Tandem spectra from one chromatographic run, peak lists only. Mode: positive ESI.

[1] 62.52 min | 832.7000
<peaks>
  mz 184.0137 abund 100
  mz 691.7243 abund 34
  mz 185.0115 abund 23
  mz 773.5560 abund 12
  mz 185.9904 abund 8
  mz 690.9692 abund 6
  mz 745.5645 abund 5
  mz 706.6032 abund 4
  mz 774.6116 abund 4
  mz 647.6631 abund 4
</peaks>

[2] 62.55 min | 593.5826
<peaks>
  mz 337.2980 abund 100
  mz 593.5815 abund 65
  mz 281.2509 abund 60
  mz 585.1807 abund 46
  mz 319.3272 abund 46
  mz 297.2378 abund 41
  mz 211.1340 abund 30
  mz 183.1594 abund 26
  mz 197.1267 abund 25
  mz 155.1010 abund 25
</peaks>

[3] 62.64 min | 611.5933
<peaks>
  mz 356.0677 abund 100
  mz 355.0671 abund 75
  mz 284.2649 abund 49
  mz 283.2616 abund 49
  mz 285.0073 abund 37
  mz 298.3085 abund 36
  mz 357.0641 abund 34
  mz 221.0823 abund 27
  mz 339.3227 abund 24
  mz 299.3112 abund 23
</peaks>

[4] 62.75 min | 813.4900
<peaks>
  mz 183.9955 abund 100
  mz 628.5388 abund 90
  mz 437.4360 abund 36
  mz 795.6741 abund 27
  mz 436.4570 abund 22
  mz 419.4226 abund 18
  mz 796.4709 abund 13
  mz 627.5471 abund 12
  mz 753.5725 abund 12
  mz 418.4203 abund 10
</peaks>

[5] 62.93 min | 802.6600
<peaks>
  mz 183.9976 abund 100
  mz 661.5930 abund 45
  mz 603.5078 abund 10
  mz 784.5916 abund 4
  mz 617.5886 abund 4
  mz 759.5021 abund 3
  mz 185.0353 abund 3
  mz 418.2451 abund 2
  mz 476.3125 abund 2
  mz 743.5221 abund 2
</peaks>

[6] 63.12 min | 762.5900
<peaks>
  mz 184.0099 abund 100
  mz 577.5184 abund 36
  mz 184.9985 abund 26
  mz 621.5848 abund 10
  mz 186.0183 abund 9
  mz 378.2647 abund 2
  mz 744.6628 abund 2
  mz 385.3419 abund 1
  mz 719.6085 abund 1
</peaks>

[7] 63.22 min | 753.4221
<peaks>
  mz 392.2559 abund 100
  mz 379.3243 abund 83
  mz 393.2427 abund 82
  mz 735.6547 abund 45
  mz 361.2887 abund 42
  mz 736.4214 abund 33
  mz 362.2215 abund 31
  mz 612.5297 abund 25
  mz 364.2093 abund 21
  mz 365.2549 abund 15
</peaks>

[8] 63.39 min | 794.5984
<peaks>
  mz 183.9896 abund 100
  mz 653.5370 abund 66
  mz 735.5211 abund 33
  mz 523.4495 abund 19
  mz 614.6200 abund 14
  mz 521.4053 abund 7
  mz 549.5054 abund 7
  mz 264.1779 abund 6
  mz 670.6166 abund 6
  mz 535.5526 abund 5
</peaks>

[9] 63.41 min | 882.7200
<peaks>
  mz 184.0131 abund 100
  mz 622.5492 abund 28
  mz 623.5105 abund 23
  mz 283.0519 abund 15
  mz 823.6552 abund 13
  mz 795.5157 abund 10
  mz 865.5334 abund 9
  mz 600.5032 abund 7
  mz 864.5834 abund 6
  mz 621.5407 abund 5
</peaks>

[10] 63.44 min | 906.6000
<peaks>
  mz 183.9724 abund 100
  mz 847.6190 abund 41
  mz 605.5458 abund 20
  mz 607.5522 abund 12
  mz 633.6315 abund 10
  mz 821.5762 abund 10
  mz 594.4865 abund 9
  mz 650.4398 abund 8
  mz 888.9209 abund 8
  mz 770.6340 abund 8
</peaks>

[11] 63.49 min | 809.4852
<peaks>
  mz 435.4313 abund 100
  mz 417.4227 abund 43
  mz 749.5394 abund 28
  mz 750.5508 abund 21
  mz 792.4590 abund 18
  mz 184.0084 abund 17
  mz 339.9524 abund 11
  mz 684.6480 abund 8
  mz 685.7694 abund 5
  mz 791.8446 abund 5
</peaks>

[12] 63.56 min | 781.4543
<peaks>
  mz 407.4019 abund 100
  mz 389.3640 abund 41
  mz 764.4696 abund 28
  mz 722.5144 abund 22
  mz 721.4813 abund 20
  mz 640.5809 abund 16
  mz 339.9387 abund 15
  mz 763.7358 abund 14
  mz 510.4882 abund 13
  mz 392.2945 abund 11
</peaks>

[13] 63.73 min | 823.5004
<peaks>
  mz 449.3988 abund 100
  mz 431.4124 abund 51
  mz 183.9834 abund 31
  mz 806.4411 abund 17
  mz 339.9520 abund 14
  mz 552.5173 abund 13
  mz 764.5581 abund 11
  mz 551.4988 abund 11
  mz 763.5468 abund 10
  mz 549.4525 abund 9
</peaks>

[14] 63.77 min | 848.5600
<peaks>
  mz 492.4884 abund 100
  mz 474.5063 abund 62
  mz 183.9530 abund 37
  mz 491.4913 abund 31
  mz 577.4946 abund 28
  mz 549.4570 abund 23
  mz 473.4717 abund 17
  mz 831.5875 abund 16
  mz 575.5676 abund 14
  mz 321.9382 abund 12
</peaks>

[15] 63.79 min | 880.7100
<peaks>
  mz 183.9982 abund 100
  mz 579.4958 abund 48
  mz 821.6332 abund 44
  mz 605.5695 abund 41
  mz 863.7184 abund 39
  mz 621.5921 abund 35
  mz 607.5457 abund 21
  mz 581.4434 abund 19
  mz 455.1698 abund 15
  mz 637.4482 abund 14
</peaks>

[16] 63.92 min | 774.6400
<peaks>
  mz 184.0154 abund 100
  mz 390.2610 abund 17
  mz 633.5954 abund 14
  mz 731.5673 abund 12
  mz 184.8738 abund 6
  mz 385.2798 abund 5
  mz 756.5704 abund 4
  mz 589.6432 abund 3
  mz 732.5684 abund 2
  mz 651.6129 abund 2
</peaks>

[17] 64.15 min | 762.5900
<peaks>
  mz 184.0085 abund 100
  mz 577.5253 abund 34
  mz 185.0008 abund 26
  mz 186.0088 abund 9
  mz 621.5524 abund 6
  mz 378.2384 abund 4
  mz 744.6188 abund 2
  mz 719.5088 abund 1
</peaks>

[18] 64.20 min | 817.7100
<peaks>
  mz 183.9960 abund 100
  mz 496.4172 abund 16
  mz 800.6746 abund 15
  mz 799.6829 abund 14
  mz 632.5438 abund 13
  mz 495.4016 abund 10
  mz 676.6281 abund 10
  mz 758.5016 abund 8
  mz 550.4512 abund 7
  mz 759.4979 abund 6
</peaks>

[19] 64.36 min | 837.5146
<peaks>
  mz 463.4487 abund 100
  mz 445.4592 abund 53
  mz 652.5512 abund 28
  mz 778.5874 abund 24
  mz 820.3179 abund 14
  mz 339.9566 abund 12
  mz 777.6008 abund 5
  mz 184.0097 abund 4
  mz 651.5276 abund 3
  mz 565.5891 abund 2
</peaks>

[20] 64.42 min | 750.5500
<peaks>
  mz 364.2424 abund 100
  mz 390.2795 abund 59
  mz 387.2684 abund 43
  mz 732.5698 abund 30
  mz 392.2908 abund 22
  mz 609.5461 abund 18
  mz 361.2469 abund 13
  mz 184.0100 abund 8
  mz 365.2521 abund 7
  mz 359.3084 abund 6
</peaks>

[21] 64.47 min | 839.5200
<peaks>
  mz 465.4686 abund 100
  mz 463.4667 abund 91
  mz 464.4869 abund 80
  mz 447.4819 abund 55
  mz 445.4674 abund 51
  mz 654.5708 abund 40
  mz 446.4583 abund 39
  mz 780.6336 abund 32
  mz 822.5479 abund 30
  mz 779.6269 abund 23
</peaks>

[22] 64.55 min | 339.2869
<peaks>
  mz 265.2128 abund 100
  mz 321.2829 abund 86
  mz 322.2886 abund 62
  mz 247.1804 abund 56
  mz 339.2906 abund 43
  mz 303.3063 abund 42
  mz 304.2864 abund 33
  mz 135.0736 abund 24
  mz 95.1087 abund 21
  mz 121.0538 abund 20
</peaks>

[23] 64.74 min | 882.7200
<peaks>
  mz 865.7679 abund 100
  mz 184.0213 abund 87
  mz 622.5811 abund 56
  mz 623.4767 abund 51
  mz 536.4464 abund 33
  mz 537.4150 abund 31
  mz 823.6074 abund 29
  mz 864.6113 abund 25
  mz 535.4989 abund 14
  mz 282.9526 abund 14
</peaks>

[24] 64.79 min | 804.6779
<peaks>
  mz 183.9848 abund 100
  mz 605.5524 abund 42
  mz 786.7109 abund 11
  mz 522.4977 abund 11
  mz 745.4897 abund 6
  mz 619.5450 abund 5
  mz 420.2762 abund 4
  mz 549.4977 abund 4
  mz 663.6770 abund 4
  mz 533.5262 abund 4
</peaks>

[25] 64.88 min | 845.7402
<peaks>
  mz 183.9868 abund 100
  mz 828.7104 abund 62
  mz 574.4783 abund 52
  mz 548.4799 abund 23
  mz 573.4776 abund 21
  mz 827.7065 abund 17
  mz 546.4550 abund 16
  mz 547.4869 abund 15
  mz 660.6033 abund 13
  mz 604.5952 abund 12
</peaks>

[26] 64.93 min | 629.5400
<peaks>
  mz 341.2870 abund 100
  mz 342.2784 abund 40
  mz 343.2952 abund 26
  mz 345.2447 abund 22
  mz 271.2037 abund 11
  mz 289.2097 abund 7
  mz 267.2329 abund 7
  mz 611.4898 abund 4
  mz 555.4922 abund 4
  mz 612.5060 abund 4
</peaks>

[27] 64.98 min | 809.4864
<peaks>
  mz 435.4265 abund 100
  mz 749.5027 abund 85
  mz 750.5016 abund 72
  mz 538.4863 abund 54
  mz 183.9951 abund 45
  mz 537.4677 abund 43
  mz 417.4027 abund 43
  mz 536.4714 abund 28
  mz 550.5661 abund 23
  mz 792.6575 abund 22
</peaks>

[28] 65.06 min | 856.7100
<peaks>
  mz 184.0024 abund 100
  mz 839.7646 abund 27
  mz 535.4518 abund 20
  mz 509.4500 abund 8
  mz 769.5417 abund 6
  mz 611.5667 abund 6
  mz 797.5709 abund 6
  mz 597.5005 abund 5
  mz 838.8195 abund 5
  mz 715.6927 abund 3
</peaks>

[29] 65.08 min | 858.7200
<peaks>
  mz 183.9840 abund 100
  mz 717.7598 abund 13
  mz 841.7204 abund 11
  mz 696.7275 abund 10
  mz 282.9706 abund 10
  mz 184.9726 abund 6
  mz 599.5397 abund 6
  mz 577.5106 abund 5
  mz 673.5580 abund 5
  mz 840.5223 abund 5
</peaks>

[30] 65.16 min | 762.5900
<peaks>
  mz 183.9950 abund 100
  mz 577.5072 abund 31
  mz 184.9969 abund 25
  mz 186.0039 abund 9
  mz 378.2474 abund 4
  mz 621.5691 abund 4
  mz 744.5934 abund 2
  mz 506.3685 abund 1
  mz 385.2596 abund 1
</peaks>

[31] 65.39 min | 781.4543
<peaks>
  mz 536.5129 abund 100
  mz 535.4939 abund 56
  mz 407.4071 abund 54
  mz 510.4907 abund 52
  mz 496.4494 abund 45
  mz 508.4590 abund 40
  mz 764.6716 abund 39
  mz 495.4703 abund 37
  mz 522.4636 abund 36
  mz 564.5569 abund 35
</peaks>

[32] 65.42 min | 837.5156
<peaks>
  mz 463.4339 abund 100
  mz 445.4385 abund 46
  mz 652.5340 abund 42
  mz 778.6085 abund 32
  mz 820.5073 abund 13
  mz 339.9412 abund 11
  mz 777.6673 abund 9
  mz 184.0795 abund 6
  mz 651.5795 abund 5
  mz 819.8209 abund 5
</peaks>

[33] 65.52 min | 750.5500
<peaks>
  mz 364.2347 abund 100
  mz 390.2600 abund 60
  mz 387.2725 abund 43
  mz 732.5565 abund 36
  mz 392.2847 abund 24
  mz 609.5693 abund 20
  mz 361.2824 abund 16
  mz 365.3171 abund 7
  mz 359.2648 abund 5
  mz 184.0301 abund 5
</peaks>

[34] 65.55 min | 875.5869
<peaks>
  mz 519.5399 abund 100
  mz 501.5198 abund 72
  mz 858.7261 abund 16
  mz 322.0287 abund 12
  mz 690.6705 abund 10
  mz 576.5225 abund 10
  mz 604.6043 abund 6
  mz 646.5173 abund 6
  mz 575.5075 abund 5
  mz 546.5279 abund 5
</peaks>

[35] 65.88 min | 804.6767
<peaks>
  mz 184.0091 abund 100
  mz 605.5545 abund 55
  mz 745.4524 abund 14
  mz 786.6304 abund 9
  mz 619.6675 abund 6
  mz 420.2975 abund 5
  mz 522.5512 abund 5
  mz 663.7025 abund 4
  mz 576.5093 abund 4
  mz 746.4759 abund 4
</peaks>

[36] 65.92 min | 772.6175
<peaks>
  mz 184.0132 abund 100
  mz 631.5911 abund 27
  mz 729.4816 abund 13
  mz 184.9490 abund 4
  mz 730.5781 abund 3
  mz 504.4709 abund 3
  mz 600.5511 abund 3
  mz 754.6591 abund 3
  mz 508.4330 abund 3
  mz 755.5608 abund 3
</peaks>

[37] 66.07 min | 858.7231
<peaks>
  mz 184.0086 abund 100
  mz 841.7386 abund 34
  mz 577.5312 abund 13
  mz 559.4918 abund 9
  mz 587.5009 abund 8
  mz 585.5065 abund 8
  mz 599.4852 abund 8
  mz 563.5828 abund 7
  mz 603.5399 abund 7
  mz 549.4938 abund 6
</peaks>

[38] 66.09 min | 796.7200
<peaks>
  mz 551.4879 abund 100
  mz 550.4969 abund 76
  mz 496.4668 abund 57
  mz 523.4714 abund 54
  mz 497.4412 abund 52
  mz 522.4841 abund 38
  mz 525.5009 abund 31
  mz 524.4861 abund 29
  mz 579.5267 abund 28
  mz 779.7300 abund 25
</peaks>

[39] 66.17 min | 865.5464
<peaks>
  mz 491.4780 abund 100
  mz 473.4932 abund 59
  mz 848.3842 abund 14
  mz 339.9474 abund 9
  mz 806.6262 abund 6
  mz 333.2718 abund 2
  mz 847.2902 abund 2
  mz 734.6175 abund 1
  mz 347.2834 abund 1
  mz 319.2712 abund 1
</peaks>

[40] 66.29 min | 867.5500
<peaks>
  mz 493.5038 abund 100
  mz 491.4841 abund 78
  mz 475.4803 abund 61
  mz 492.5099 abund 52
  mz 473.4809 abund 48
  mz 474.4811 abund 31
  mz 850.5475 abund 22
  mz 782.5577 abund 20
  mz 808.7105 abund 13
  mz 339.9673 abund 12
</peaks>

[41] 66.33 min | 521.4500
<peaks>
  mz 237.1710 abund 100
  mz 285.1798 abund 81
  mz 211.1263 abund 62
  mz 503.4734 abund 36
  mz 265.2033 abund 36
  mz 219.1440 abund 33
  mz 264.2295 abund 28
  mz 502.4877 abund 26
  mz 135.0184 abund 22
  mz 313.2128 abund 21
</peaks>

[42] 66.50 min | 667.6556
<peaks>
  mz 649.5920 abund 100
  mz 667.6560 abund 90
  mz 543.5926 abund 53
  mz 611.4841 abund 46
  mz 544.5236 abund 36
  mz 659.0256 abund 26
  mz 610.4056 abund 17
  mz 650.7531 abund 12
  mz 284.2179 abund 11
  mz 546.9588 abund 11
</peaks>

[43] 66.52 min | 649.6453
<peaks>
  mz 393.3787 abund 100
  mz 375.3731 abund 87
  mz 239.1784 abund 56
  mz 631.6307 abund 56
  mz 337.3371 abund 49
  mz 297.2415 abund 39
  mz 225.1720 abund 38
  mz 197.1893 abund 34
  mz 169.1162 abund 33
  mz 253.2705 abund 33
</peaks>

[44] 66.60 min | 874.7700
<peaks>
  mz 857.7878 abund 100
  mz 575.5296 abund 40
  mz 603.5404 abund 28
  mz 574.5068 abund 24
  mz 577.5336 abund 24
  mz 601.5323 abund 23
  mz 602.5392 abund 18
  mz 576.5302 abund 16
  mz 839.7519 abund 14
  mz 551.5064 abund 11
</peaks>

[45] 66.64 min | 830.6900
<peaks>
  mz 184.0062 abund 100
  mz 689.6483 abund 39
  mz 574.5552 abund 17
  mz 573.4782 abund 15
  mz 812.7472 abund 14
  mz 668.6509 abund 13
  mz 813.7629 abund 10
  mz 771.4282 abund 10
  mz 602.5201 abund 6
  mz 601.6061 abund 6
</peaks>

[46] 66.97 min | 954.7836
<peaks>
  mz 954.7769 abund 100
  mz 609.5049 abund 27
  mz 672.5229 abund 24
  mz 697.5516 abund 17
  mz 937.8541 abund 15
  mz 626.5203 abund 13
  mz 671.5738 abund 11
  mz 625.5515 abund 6
  mz 673.5981 abund 3
  mz 611.6720 abund 2
</peaks>

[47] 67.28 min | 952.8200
<peaks>
  mz 935.8001 abund 100
  mz 653.5623 abund 37
  mz 652.5665 abund 32
  mz 605.5662 abund 22
  mz 604.5507 abund 21
  mz 651.5603 abund 8
  mz 603.5489 abund 7
  mz 917.7870 abund 5
  mz 936.4947 abund 3
  mz 934.9100 abund 3
</peaks>

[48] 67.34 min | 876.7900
<peaks>
  mz 577.5053 abund 100
  mz 576.5418 abund 68
  mz 605.5470 abund 43
  mz 859.7827 abund 35
  mz 604.5486 abund 33
  mz 575.5387 abund 22
  mz 603.5490 abund 21
  mz 578.2461 abund 5
  mz 579.4982 abund 2
  mz 841.8204 abund 2
</peaks>

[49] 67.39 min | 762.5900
<peaks>
  mz 184.0044 abund 100
  mz 577.5103 abund 27
  mz 184.9782 abund 24
  mz 186.0071 abund 10
  mz 378.2414 abund 4
  mz 621.6046 abund 3
  mz 744.5621 abund 2
  mz 385.3460 abund 1
  mz 745.5273 abund 1
  mz 506.5941 abund 1
</peaks>

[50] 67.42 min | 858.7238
<peaks>
  mz 184.0201 abund 100
  mz 575.5141 abund 48
  mz 576.5372 abund 41
  mz 604.5684 abund 30
  mz 603.5649 abund 29
  mz 840.8370 abund 15
  mz 839.8089 abund 8
  mz 282.9804 abund 7
  mz 841.8240 abund 6
  mz 599.4845 abund 5
</peaks>

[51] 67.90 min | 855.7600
<peaks>
  mz 510.5234 abund 100
  mz 509.5364 abund 63
  mz 838.7861 abund 56
  mz 855.7560 abund 54
  mz 598.5217 abund 52
  mz 597.5167 abund 23
  mz 572.4811 abund 22
  mz 600.5177 abund 22
  mz 599.5090 abund 18
  mz 610.5543 abund 16
</peaks>

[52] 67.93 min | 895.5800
<peaks>
  mz 521.5347 abund 100
  mz 519.5358 abund 72
  mz 503.5317 abund 56
  mz 520.5508 abund 47
  mz 501.5345 abund 47
  mz 502.5457 abund 35
  mz 878.5998 abund 19
  mz 877.8637 abund 13
  mz 612.6597 abund 12
  mz 339.9746 abund 11
</peaks>

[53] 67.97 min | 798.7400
<peaks>
  mz 525.4783 abund 100
  mz 524.5062 abund 95
  mz 553.5123 abund 74
  mz 552.5400 abund 55
  mz 523.5300 abund 29
  mz 551.5348 abund 15
  mz 526.1191 abund 5
  mz 496.4818 abund 4
  mz 554.2164 abund 3
  mz 497.4612 abund 3
</peaks>

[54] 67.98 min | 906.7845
<peaks>
  mz 624.4929 abund 100
  mz 650.5271 abund 54
  mz 623.4850 abund 52
  mz 626.4809 abund 31
  mz 600.5412 abund 28
  mz 625.5087 abund 27
  mz 889.7393 abund 26
  mz 649.5021 abund 18
  mz 599.5838 abund 17
  mz 847.6559 abund 12
</peaks>

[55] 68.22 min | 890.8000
<peaks>
  mz 591.5408 abund 100
  mz 590.5429 abund 87
  mz 605.5594 abund 54
  mz 873.7916 abund 47
  mz 604.5540 abund 42
  mz 589.5424 abund 26
  mz 603.5470 abund 13
  mz 619.5616 abund 8
  mz 577.5278 abund 7
  mz 576.5128 abund 7
</peaks>

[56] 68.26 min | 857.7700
<peaks>
  mz 840.7422 abund 100
  mz 510.4860 abund 44
  mz 509.4865 abund 30
  mz 612.5415 abund 25
  mz 601.5232 abund 11
  mz 183.9915 abund 10
  mz 611.5305 abund 9
  mz 839.7931 abund 7
  mz 598.4739 abund 6
  mz 600.5381 abund 5
</peaks>

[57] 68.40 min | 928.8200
<peaks>
  mz 911.8121 abund 100
  mz 578.5630 abund 16
  mz 579.5750 abund 15
  mz 629.5911 abund 15
  mz 655.6171 abund 15
  mz 628.5942 abund 12
  mz 654.6057 abund 10
  mz 577.5641 abund 6
  mz 893.8228 abund 5
  mz 627.5753 abund 5
</peaks>

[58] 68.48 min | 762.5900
<peaks>
  mz 183.9977 abund 100
  mz 577.5066 abund 24
  mz 184.9917 abund 21
  mz 185.9704 abund 8
  mz 378.2413 abund 4
  mz 621.6449 abund 3
  mz 744.7075 abund 3
  mz 745.7512 abund 1
  mz 719.4729 abund 1
</peaks>

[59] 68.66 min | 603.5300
<peaks>
  mz 265.2075 abund 100
  mz 321.2581 abund 26
  mz 339.2794 abund 22
  mz 247.2234 abund 21
  mz 529.5299 abund 19
  mz 135.0793 abund 7
  mz 149.0932 abund 6
  mz 265.8648 abund 5
  mz 547.5298 abund 4
  mz 151.0929 abund 4
</peaks>

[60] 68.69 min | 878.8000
<peaks>
  mz 579.5145 abund 100
  mz 578.5455 abund 95
  mz 605.5466 abund 48
  mz 604.5457 abund 37
  mz 577.5617 abund 30
  mz 861.7890 abund 29
  mz 603.5521 abund 9
  mz 580.2170 abund 5
  mz 550.4938 abund 3
  mz 551.4839 abund 3
</peaks>

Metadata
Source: Homo sapiens
Acquired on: LTQ Orbitrap Velos
Preparation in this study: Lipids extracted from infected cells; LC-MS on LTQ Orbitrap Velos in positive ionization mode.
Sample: time: 72 h post-infection; material: cells; dose: MOI 5; method: lipidomics, positive ionization, LTQ Orbitrap Velos; strain: 2B4; treatment: icSARS-CoV delta ORF6 mutant infection
Project: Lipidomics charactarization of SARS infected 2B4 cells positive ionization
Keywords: proteomics
